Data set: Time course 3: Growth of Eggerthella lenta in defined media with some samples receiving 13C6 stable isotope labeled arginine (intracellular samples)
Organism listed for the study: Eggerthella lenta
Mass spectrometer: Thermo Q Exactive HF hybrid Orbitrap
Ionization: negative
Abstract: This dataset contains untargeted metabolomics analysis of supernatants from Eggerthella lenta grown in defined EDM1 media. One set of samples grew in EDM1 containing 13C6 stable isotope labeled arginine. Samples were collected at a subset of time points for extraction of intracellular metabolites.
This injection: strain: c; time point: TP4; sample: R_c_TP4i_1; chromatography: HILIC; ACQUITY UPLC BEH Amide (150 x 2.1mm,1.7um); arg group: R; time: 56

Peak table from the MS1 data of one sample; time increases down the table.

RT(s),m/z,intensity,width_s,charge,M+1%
460,724.8737,3.3e4,6,-,-
460,333.9385,2.5e4,10,-,-
460,589.9018,1.3e4,5,-,-
460,454.9277,1.3e4,6,-,-
460,468.8969,1.1e4,4,-,-
460,656.8863,6.5e4,6,-,-
460,115.9169,6.0e4,8,-,-
460,176.0387,3.5e4,51,-,-
460,478.8483,2.3e4,6,-,-
460,464.8792,1.9e4,12,-,-
461,100.9523,9.4e4,11,-,-
461,115.9256,7.1e4,10,-,-
461,100.9376,4.1e4,14,-,-
461,188.0565,1.8e4,9,-,-
461,374.9069,1.6e4,10,-,-
461,308.9163,1.4e4,8,-,-
461,116.0374,1.1e4,27,-,-
462,100.9514,7.6e4,6,-,-
462,129.0387,6.7e4,90,1,17
462,320.8911,4.0e4,13,-,-
462,410.8608,3.2e4,8,-,-
462,342.8730,2.9e4,8,-,-
462,196.0229,1.7e4,9,-,-
462,442.8943,1.3e4,8,-,-
462,116.2729,1.2e4,4,-,-
462,536.8848,1.0e4,5,-,-
462,170.0459,9.9e3,30,-,-
463,130.9365,2.0e4,18,-,-
463,532.8664,1.9e4,5,-,-
463,181.0719,1.8e4,7,-,-
463,469.9138,1.5e4,7,-,-
463,265.9507,1.5e4,14,-,-
463,274.8852,1.2e4,9,-,-
463,546.8361,1.1e4,5,-,-
463,530.8663,3.1e4,9,-,-
463,598.8536,2.2e4,8,-,-
463,388.8787,1.7e4,11,-,-
463,173.9676,1.5e4,30,-,-
463,392.8958,1.2e4,8,-,-
463,614.8242,1.2e4,4,-,-
